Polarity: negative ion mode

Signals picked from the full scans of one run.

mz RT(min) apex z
167.035 2.62 1.5e2 -
436.045 2.69 4.4e1 -
146.900 2.69 3.1e1 -
248.942 2.70 3.1e1 -
250.949 2.77 3.0e1 -
534.016 2.82 2.2e2 -
683.939 2.82 8.5e1 -
679.903 2.84 3.7e1 -
160.893 2.86 6.1e1 -
302.788 2.87 2.8e1 -
248.939 2.93 4.7e1 -
250.944 2.94 3.7e1 -
246.941 2.94 3.0e1 -
304.788 2.94 2.6e1 -
162.894 2.98 8.9e1 -
158.894 2.99 5.3e1 -
306.074 3.03 9.6e2 -
363.995 3.03 9.5e1 -
604.987 3.03 6.3e1 -
609.102 3.04 2.6e1 -
422.049 3.08 9.7e2 -
521.972 3.08 1.0e2 -
436.044 3.09 3.8e2 -
438.043 3.09 6.7e1 -
323.133 3.11 8.1e2 -
451.018 3.11 1.2e2 -
654.154 3.11 5.9e1 -
609.110 3.13 2.9e1 -
285.060 3.16 9.0e2 -
248.942 3.21 2.9e1 -
1041.153 3.32 5.3e2 -
619.996 3.32 4.2e2 1
618.996 3.32 2.6e2 -
587.034 3.32 6.7e1 -
985.223 3.33 1.0e4 -
860.219 3.33 2.3e3 -
987.225 3.33 2.2e3 -
573.076 3.33 8.4e2 -
1489.212 3.33 7.0e2 1
1487.209 3.33 1.7e2 -
529.019 3.33 1.6e2 -
972.165 3.33 1.5e2 -
1067.049 3.33 1.2e2 -
495.510 3.33 1.1e2 -
956.169 3.33 4.3e1 -
492.101 3.35 1.2e5 1
940.172 3.35 9.3e3 1
447.387 3.35 1.6e3 -
815.167 3.35 1.4e3 -
495.103 3.35 1.2e3 -
450.058 3.35 8.0e2 -
1446.157 3.35 6.2e2 1
896.128 3.35 5.7e2 -
388.077 3.35 5.0e2 -
479.053 3.35 3.4e2 -
463.057 3.35 2.3e2 -
449.860 3.35 1.6e2 -
481.051 3.35 7.9e1 -
259.016 3.35 7.2e1 -
813.152 3.35 5.1e1 -
996.092 3.37 2.6e2 -
574.942 3.37 2.1e2 -
951.041 3.37 1.7e2 -
621.989 3.37 1.2e2 -
568.942 3.37 1.0e2 -
645.997 3.37 6.5e1 -
548.027 3.38 9.7e1 -
697.958 3.38 2.8e1 -
158.895 3.42 4.1e1 -
250.944 3.42 2.8e1 -
771.205 3.44 6.9e1 -
248.940 3.45 2.9e1 -
161.893 3.47 4.6e1 -
164.895 3.47 4.0e1 -
755.205 3.54 1.9e4 1
857.137 3.54 6.5e2 1
880.096 3.54 2.4e2 -
855.134 3.54 2.0e2 -
812.134 3.54 1.4e2 -
879.086 3.54 1.4e2 -
754.197 3.54 1.4e2 -
899.097 3.54 1.0e2 -
959.049 3.54 8.7e1 -
609.149 3.57 1.0e3 1
325.093 3.57 1.4e2 -
146.899 3.62 2.6e1 -
144.901 3.64 2.8e1 -
304.791 3.66 2.7e1 -
161.895 3.67 3.6e1 -
803.213 3.71 1.3e2 -
865.101 3.71 1.2e2 -
869.105 3.71 8.5e1 -
1134.290 3.71 8.1e1 -
1624.353 3.71 5.5e1 -
899.098 3.71 3.1e1 -
739.211 3.72 7.6e4 1
1479.441 3.72 2.7e4 1
739.872 3.72 3.3e3 -
1480.943 3.72 2.1e3 2
1482.459 3.72 1.3e3 -
